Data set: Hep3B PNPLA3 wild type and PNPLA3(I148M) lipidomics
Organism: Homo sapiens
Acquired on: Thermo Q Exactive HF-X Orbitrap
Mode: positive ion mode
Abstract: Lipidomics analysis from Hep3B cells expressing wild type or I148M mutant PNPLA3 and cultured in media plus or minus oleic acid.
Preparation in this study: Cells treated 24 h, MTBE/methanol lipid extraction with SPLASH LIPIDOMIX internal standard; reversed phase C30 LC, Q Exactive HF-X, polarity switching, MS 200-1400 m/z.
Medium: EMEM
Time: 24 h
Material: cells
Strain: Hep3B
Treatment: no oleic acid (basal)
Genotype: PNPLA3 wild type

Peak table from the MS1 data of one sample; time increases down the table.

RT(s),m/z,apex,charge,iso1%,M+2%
627,797.5787,1.5e6,-,-,-
627,589.5186,1.3e6,1,39,-
627,735.5362,9.9e5,-,-,-
627,386.3413,9.5e5,-,-,-
627,561.4878,7.3e5,-,-,-
628,882.5996,3.8e6,1,53,-
628,840.5549,1.2e6,1,60,-
628,909.5450,7.3e5,-,-,-
628,1558.0926,5.4e5,-,-,-
629,702.5070,7.2e6,-,-,-
629,741.5239,6.8e6,-,-,-
629,729.6611,4.4e6,1,41,-
629,816.5498,2.7e6,1,48,-
629,928.5912,2.5e6,1,59,-
629,797.5302,2.5e6,1,60,20
629,708.6096,1.6e6,1,35,-
629,727.6706,1.0e6,-,-,-
629,647.6455,7.5e5,-,-,-
629,854.5665,7.1e5,-,-,-
630,627.5342,7.0e6,1,46,11
630,862.6251,3.4e6,1,47,-
630,755.5567,3.1e6,-,-,-
630,887.5629,3.1e6,1,52,-
630,734.5331,2.3e6,-,-,-
630,716.5677,2.1e6,1,39,-
630,669.6202,1.2e6,-,-,-
630,734.5681,9.2e5,-,-,-
630,885.6050,5.5e5,-,-,-
630,858.5989,2.5e6,-,-,-
630,652.5389,8.1e5,-,-,-
630,911.5635,7.6e5,-,-,-
630,1050.6934,7.0e5,-,-,-
631,750.5647,3.3e6,1,57,-
631,930.5990,6.3e5,-,-,-
631,527.4341,5.8e5,-,-,-
632,740.5582,1.2e6,-,-,-
633,690.5404,1.3e6,-,-,-
634,742.5305,2.4e6,-,-,-
634,1501.1005,1.0e6,-,-,-
635,613.5191,6.3e6,1,46,7
635,873.5499,2.5e6,1,57,-
635,1478.1139,1.5e6,1,96,-
635,391.7774,1.3e6,-,-,-
635,1484.1233,1.2e6,-,-,-
635,640.5383,1.1e6,-,-,-
635,709.5835,9.4e5,-,-,-
636,916.5898,3.0e6,1,64,-
636,1459.1210,2.4e6,1,90,53
636,703.6889,2.3e6,1,51,-
636,1448.1256,1.6e6,1,69,-
636,722.5470,1.4e6,2,110,-
636,611.5025,1.2e6,-,-,-
636,1066.3481,9.7e5,-,-,-
636,1489.0980,7.9e5,-,-,-
637,1428.1241,4.2e6,1,78,-
637,1455.0876,2.1e6,1,85,-
637,703.4187,1.4e6,1,50,-
637,1467.0959,1.1e6,1,98,-
637,1421.1070,1.0e6,1,70,-
637,743.5355,6.8e5,-,-,-
638,685.5673,3.4e6,1,63,-
638,703.9119,2.3e6,1,48,-
638,639.5329,2.2e6,-,-,-
638,1433.1053,2.0e6,1,124,65
638,1497.1372,1.1e6,-,-,-
638,1076.8410,9.8e5,2,165,-
638,725.5944,7.7e5,-,-,-
639,810.5289,5.5e6,1,51,-
639,1485.1343,1.7e6,-,-,-
639,1483.1161,1.1e6,-,-,-
639,1417.6307,9.3e5,-,-,-
639,709.0579,6.7e6,-,-,-
639,698.1543,6.6e6,-,-,-
639,667.6141,3.5e6,1,62,-
639,710.0719,3.1e6,-,-,-
639,699.1450,3.1e6,-,-,-
639,748.5102,2.7e6,1,52,-
639,703.2378,2.0e6,-,-,-
639,703.9304,1.7e6,-,-,-
639,1430.1311,1.6e6,-,-,-
640,1445.1267,4.6e6,1,90,61
640,702.6519,2.7e6,-,-,-
640,1531.1186,1.6e6,-,-,-
640,563.5036,1.5e6,-,-,-
640,1490.0958,1.1e6,-,-,-
641,569.5415,3.0e6,-,-,-
642,518.4929,6.0e6,1,38,-
642,376.3951,4.5e6,-,-,-
642,1548.1201,3.0e6,1,82,74
642,1536.0944,1.6e6,1,89,-
642,688.4912,1.2e6,-,-,-
643,536.5039,7.0e6,1,31,-
643,799.9204,6.1e6,-,-,-
643,813.3025,5.7e6,-,-,-
643,812.5435,5.0e6,1,59,-
643,1562.1148,3.6e6,1,59,-
643,661.5282,3.4e6,-,-,-
643,814.3182,3.0e6,-,-,-
643,800.9099,2.8e6,-,-,-
643,201.6438,1.9e6,-,-,-
